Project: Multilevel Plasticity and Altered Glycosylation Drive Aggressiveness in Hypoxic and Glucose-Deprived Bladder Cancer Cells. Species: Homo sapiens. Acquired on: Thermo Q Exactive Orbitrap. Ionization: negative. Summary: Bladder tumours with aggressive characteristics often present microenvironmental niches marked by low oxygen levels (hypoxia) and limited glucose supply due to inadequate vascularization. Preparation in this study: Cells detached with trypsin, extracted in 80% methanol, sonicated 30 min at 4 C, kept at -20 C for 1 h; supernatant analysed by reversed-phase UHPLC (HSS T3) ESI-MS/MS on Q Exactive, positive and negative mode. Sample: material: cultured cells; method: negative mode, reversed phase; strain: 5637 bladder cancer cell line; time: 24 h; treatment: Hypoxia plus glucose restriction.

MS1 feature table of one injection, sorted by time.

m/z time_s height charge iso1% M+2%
190.943 334 9.1e4 - - -
146.948 334 8.9e4 - - -
267.899 334 8.9e4 - - -
328.837 334 6.5e4 - - -
455.351 335 4.4e5 1 38 -
241.911 335 2.4e5 - - -
465.821 335 1.8e5 - - -
174.948 335 1.4e5 - - -
289.796 335 1.3e5 - - -
289.039 335 1.0e5 - - -
534.806 335 7.0e4 - - -
174.894 335 6.5e4 - - -
148.942 335 6.3e4 - - -
253.145 336 4.3e5 - - -
148.949 336 3.2e5 - - -
197.020 336 1.6e5 - - -
403.832 336 9.5e4 - - -
120.898 336 8.7e4 - - -
185.082 336 8.3e4 - - -
245.951 336 8.0e4 - - -
321.874 336 7.7e4 - - -
139.006 336 6.5e4 - - -
174.942 338 1.9e5 - - -
209.155 338 9.7e4 - - -
284.919 338 8.1e4 - - -
255.161 339 1.5e5 - - -
187.845 339 1.2e5 - - -
438.823 339 9.1e4 - - -
372.989 339 7.6e4 - - -
314.819 340 1.6e5 - - -
456.789 340 1.1e5 - - -
320.903 340 9.3e4 - - -
518.833 340 8.7e4 - - -
308.908 340 8.2e4 - - -
296.841 340 7.0e4 - - -
256.839 340 6.6e4 - - -
387.843 340 6.5e4 - - -
295.156 342 2.4e5 - - -
440.817 342 1.3e5 - - -
483.808 342 1.1e5 - - -
438.858 342 9.5e4 - - -
405.865 342 9.4e4 - - -
150.915 342 7.8e4 - - -
169.887 342 7.5e4 - - -
326.905 342 6.7e4 - - -
388.875 343 2.5e5 - - -
176.961 343 2.0e5 - - -
372.902 343 2.0e5 - - -
94.994 343 1.5e5 - - -
469.366 343 1.2e5 - - -
454.822 343 9.9e4 - - -
276.897 343 9.5e4 - - -
341.848 343 9.5e4 - - -
252.904 343 8.3e4 - - -
408.790 343 8.2e4 - - -
174.970 344 1.7e5 - - -
310.895 344 9.3e4 - - -
187.942 344 8.1e4 - - -
305.911 344 6.9e4 - - -
122.032 345 8.3e4 - - -
103.039 345 6.7e4 - - -
311.860 345 6.4e4 - - -
333.208 347 2.3e5 - - -
215.165 347 1.5e5 - - -
213.150 348 8.9e4 - - -
142.868 348 7.4e4 - - -
124.983 348 5.7e4 - - -
273.067 349 3.8e5 - - -
289.039 349 3.8e5 - - -
251.166 349 2.7e5 - - -
225.150 349 7.6e4 - - -
134.914 349 7.2e4 - - -
418.997 351 1.8e5 - - -
387.860 351 1.1e5 - - -
373.097 351 9.0e4 - - -
288.807 351 8.4e4 - - -
140.985 352 4.3e5 - - -
299.836 352 6.2e4 - - -
360.971 352 6.0e4 - - -
159.982 353 8.3e4 - - -
186.873 353 6.8e4 - - -
183.914 355 2.0e5 - - -
279.161 355 9.4e4 - - -
318.907 355 6.7e4 - - -
257.902 356 5.9e5 - - -
214.861 356 1.3e5 - - -
339.840 356 1.1e5 - - -
274.892 356 9.6e4 - - -
326.852 356 8.5e4 - - -
464.823 356 7.7e4 - - -
129.091 356 7.0e4 - - -
451.861 356 6.7e4 - - -
114.933 356 5.7e4 - - -
199.894 356 5.5e4 - - -
241.145 357 4.0e5 - - -
180.066 357 7.7e4 - - -
281.856 357 7.0e4 - - -
235.973 357 6.6e4 - - -
310.903 357 6.2e4 - - -
160.982 357 5.9e4 - - -
309.172 359 1.7e5 - - -
342.102 359 1.6e5 - - -
242.177 359 1.3e5 - - -
201.150 359 1.1e5 - - -
214.891 359 1.1e5 - - -
277.916 359 8.1e4 - - -
177.092 359 7.2e4 - - -
125.883 359 5.6e4 - - -
313.214 360 2.5e5 - - -
135.912 360 2.0e5 - - -
176.961 360 1.7e5 - - -
378.846 360 8.5e4 - - -
163.951 360 7.3e4 - - -
156.963 360 6.8e4 - - -
101.060 360 6.7e4 - - -
257.177 361 2.1e5 - - -
199.134 361 1.6e5 - - -
329.846 361 8.2e4 - - -
175.017 361 6.3e4 - - -
242.916 361 6.0e4 - - -
322.892 363 8.8e4 - - -
326.904 363 7.3e4 - - -
197.963 363 6.4e4 - - -
255.161 364 1.0e5 - - -
353.850 364 7.8e4 - - -
148.942 364 6.5e4 - - -
114.988 365 2.4e5 - - -
253.145 365 1.1e5 - - -
467.836 365 1.0e5 - - -
191.924 365 6.0e4 - - -
318.799 365 5.8e4 - - -
174.948 367 1.6e5 - - -
214.899 367 1.2e5 - - -
190.919 367 5.1e4 - - -
223.101 368 5.3e5 - - -
239.129 368 2.7e5 - - -
449.849 368 9.3e4 - - -
306.773 368 6.4e4 - - -
360.971 368 6.2e4 - - -
344.958 368 6.0e4 - - -
75.008 368 5.8e4 - - -
485.361 369 4.3e5 1 28 -
459.204 369 1.3e5 - - -
227.202 369 9.8e4 - - -
215.165 369 8.6e4 - - -
157.863 369 5.9e4 - - -
214.891 371 1.0e5 - - -
360.841 371 9.6e4 - - -
263.877 371 6.3e4 - - -
305.928 372 2.4e5 - - -
305.918 372 8.8e4 - - -
215.869 372 8.5e4 - - -
183.102 372 7.7e4 - - -
254.942 372 7.7e4 - - -
353.871 372 7.2e4 - - -
311.871 372 6.4e4 - - -
392.850 372 5.4e4 - - -
214.864 373 1.2e5 - - -
226.918 373 1.1e5 - - -
267.161 373 9.7e4 - - -
222.900 373 8.7e4 - - -
146.928 373 6.4e4 - - -
206.922 375 5.2e5 - - -
172.958 375 5.1e5 - - -
189.865 375 1.3e5 - - -
267.849 375 9.9e4 - - -
190.914 375 7.1e4 - - -
235.973 375 5.9e4 - - -
176.961 376 2.0e5 - - -
309.172 376 1.9e5 - - -
178.920 376 8.6e4 - - -
175.018 376 6.8e4 - - -
189.874 376 6.6e4 - - -
182.885 376 6.2e4 - - -
202.009 377 1.9e5 - - -
309.861 377 1.5e5 - - -
322.918 377 8.0e4 - - -
225.909 377 6.8e4 - - -
127.881 377 5.8e4 - - -
214.895 378 6.9e4 - - -
438.823 378 6.9e4 - - -
224.166 380 4.5e5 - - -
194.082 380 1.1e5 - - -
213.150 380 1.0e5 - - -
324.865 381 1.3e5 - - -
418.896 381 1.0e5 - - -
214.891 381 9.4e4 - - -
280.906 381 6.3e4 - - -
161.948 381 6.0e4 - - -
168.920 381 5.8e4 - - -
191.862 381 5.7e4 - - -
148.942 381 5.6e4 - - -
193.950 381 5.5e4 - - -
464.824 381 5.5e4 - - -
512.301 382 2.0e5 - - -
292.891 382 1.4e5 - - -
226.971 382 1.3e5 - - -
174.964 382 1.3e5 - - -
178.949 384 3.8e5 - - -
387.878 384 6.6e4 - - -
252.830 384 6.6e4 - - -
356.976 385 6.9e4 - - -
335.882 385 6.7e4 - - -
308.770 385 6.6e4 - - -
171.888 385 6.3e4 - - -
204.967 385 6.0e4 - - -
114.001 385 5.7e4 - - -
174.969 386 1.5e5 - - -
296.982 386 6.4e4 - - -
344.958 386 5.6e4 - - -
431.185 388 1.8e5 - - -
253.218 388 1.1e5 - - -
186.873 388 7.5e4 - - -
174.894 388 6.4e4 - - -
211.134 389 3.7e5 - - -
201.150 389 1.1e5 - - -
195.139 390 5.1e5 - - -
235.171 390 2.5e5 - - -
257.998 390 1.2e5 - - -
188.972 390 5.5e4 - - -
244.998 390 5.4e4 - - -
447.136 392 1.2e5 - - -
241.145 392 1.0e5 - - -
211.947 392 6.7e4 - - -
176.906 392 6.0e4 - - -
310.903 392 5.7e4 - - -
146.928 392 5.1e4 - - -
482.811 393 5.5e4 - - -
227.166 394 1.4e5 - - -
135.031 394 7.1e4 - - -
231.035 394 6.2e4 - - -
75.008 394 6.2e4 - - -
124.885 396 8.1e4 - - -
501.001 396 7.8e4 - - -
146.024 396 6.4e4 - - -
433.013 397 5.5e5 - - -
302.058 397 5.0e5 - - -
320.045 397 4.7e5 - - -
271.105 397 4.5e5 - - -
304.072 397 4.2e5 - - -
417.041 397 3.8e5 - - -
337.035 397 3.7e5 - - -
293.026 397 3.4e5 - - -
353.037 397 3.2e5 - - -
282.997 397 2.8e5 - - -
277.053 397 2.7e5 - - -
355.070 397 2.6e5 - - -
159.886 397 2.3e5 - - -
449.175 397 2.2e5 - - -
371.042 397 2.2e5 - - -
450.003 397 1.8e5 - - -
312.013 397 1.7e5 - - -
482.996 397 1.6e5 - - -
432.016 397 1.5e5 - - -
401.063 397 1.4e5 - - -
498.968 397 1.3e5 - - -
187.873 397 1.3e5 - - -
434.030 397 1.1e5 - - -
319.048 397 1.1e5 - - -
301.059 397 9.7e4 - - -
422.984 398 1.5e5 - - -
157.863 398 5.7e4 - - -
214.860 399 9.7e4 - - -
103.039 399 7.1e4 - - -
406.950 399 5.8e4 - - -
293.177 401 3.1e5 - - -
155.026 401 1.6e5 - - -
295.156 401 1.5e5 - - -
215.129 401 8.7e4 - - -
195.874 401 6.8e4 - - -
191.862 401 6.5e4 - - -
136.932 402 1.5e5 - - -
154.947 402 9.4e4 - - -
241.218 402 8.8e4 - - -
308.886 402 7.4e4 - - -
360.971 402 6.1e4 - - -
356.977 402 5.5e4 - - -
257.920 403 1.4e5 - - -
215.165 403 1.4e5 - - -
177.966 403 1.1e5 - - -
187.845 403 1.0e5 - - -
214.891 403 9.0e4 - - -
322.891 403 7.3e4 - - -
378.846 403 6.6e4 - - -
213.150 405 1.6e5 - - -
161.884 405 1.3e5 - - -
214.898 405 1.1e5 - - -
249.870 405 8.4e4 - - -
190.935 405 6.8e4 - - -
249.150 406 2.3e5 - - -
305.079 406 2.2e5 - - -
286.977 406 2.2e5 - - -
174.967 406 1.3e5 - - -
189.871 406 6.6e4 - - -
134.046 406 6.3e4 - - -
305.911 406 5.9e4 - - -
326.831 406 5.8e4 - - -
187.942 406 5.2e4 - - -
211.049 406 5.2e4 - - -
165.939 407 1.1e5 - - -
467.836 407 7.9e4 - - -
146.955 407 5.8e4 - - -
193.877 409 1.9e5 - - -
316.870 409 6.0e4 - - -
290.935 410 1.0e5 - - -
449.849 410 7.7e4 - - -
180.913 410 7.3e4 - - -
173.957 410 6.1e4 - - -
324.880 410 6.1e4 - - -
483.808 410 5.6e4 - - -
146.923 410 4.7e4 - - -
443.278 411 1.6e5 - - -
174.948 411 1.4e5 - - -
456.789 411 6.8e4 - - -
263.877 411 5.8e4 - - -
130.965 411 5.8e4 - - -
229.181 411 5.7e4 - - -
317.070 411 5.6e4 - - -
321.905 413 4.8e5 - - -
176.961 413 2.1e5 - - -
497.398 413 8.8e4 - - -
405.865 413 7.6e4 - - -
344.958 413 6.5e4 - - -
191.862 413 5.1e4 - - -
192.959 414 4.0e5 1 13 16
450.264 414 2.0e5 - - -
187.876 414 1.3e5 - - -
226.945 414 9.5e4 - - -
351.186 414 8.9e4 - - -
389.893 414 8.9e4 - - -
308.908 414 8.0e4 - - -
357.827 414 7.1e4 - - -
121.943 414 5.3e4 - - -
97.011 415 1.6e5 - - -
101.060 415 9.3e4 - - -
278.908 415 9.2e4 - - -
103.039 415 6.3e4 - - -
451.863 415 5.9e4 - - -
227.083 417 1.5e5 - - -
215.869 417 6.0e4 - - -
187.929 417 5.8e4 - - -
197.852 418 5.5e5 - - -
217.098 418 2.6e5 - - -
148.967 418 2.1e5 - - -
174.944 418 1.2e5 - - -
225.150 418 1.1e5 - - -
149.887 418 1.0e5 - - -
142.868 418 7.7e4 - - -
182.885 418 7.0e4 - - -
75.008 418 6.4e4 - - -
129.091 418 6.4e4 - - -
180.862 418 6.2e4 - - -
188.093 419 3.1e5 - - -
144.102 419 3.0e5 - - -
176.961 419 1.9e5 - - -
301.239 419 1.7e5 - - -
400.345 419 1.4e5 - - -
512.322 419 1.2e5 - - -
375.817 419 7.4e4 - - -
267.092 419 6.3e4 - - -
113.023 419 5.8e4 - - -
574.293 421 1.9e5 - - -
590.265 421 1.8e5 - - -
398.329 421 1.2e5 - - -
187.870 421 1.1e5 - - -
461.325 421 8.9e4 - - -
747.519 421 4.8e4 - - -
369.873 422 1.3e5 - - -
214.862 422 8.6e4 - - -
159.066 422 6.4e4 - - -
227.166 423 7.1e4 - - -
356.926 423 6.4e4 - - -
187.792 423 5.3e4 - - -
208.098 424 5.6e5 - - -
174.894 424 5.6e4 - - -
191.843 424 5.0e4 - - -
538.317 426 5.8e5 1 25 -
176.960 426 1.8e5 - - -
305.918 426 1.0e5 - - -
257.213 426 6.9e4 - - -
362.875 426 6.1e4 - - -
182.837 426 5.9e4 - - -
161.948 426 5.8e4 - - -
156.895 427 1.2e5 - - -
120.898 427 5.4e4 - - -
392.935 427 4.8e4 - - -
175.968 428 6.0e5 - - -
181.917 428 5.0e5 - - -
296.884 428 8.1e4 - - -
326.852 428 8.0e4 - - -
227.202 428 6.6e4 - - -
277.915 428 5.6e4 - - -
202.009 430 6.8e4 - - -
150.915 430 6.1e4 - - -
406.950 430 5.7e4 - - -
137.035 430 5.6e4 - - -
329.846 430 5.2e4 - - -
500.280 431 5.5e5 1 25 -
212.864 431 4.0e5 - - -
336.881 431 2.3e5 - - -
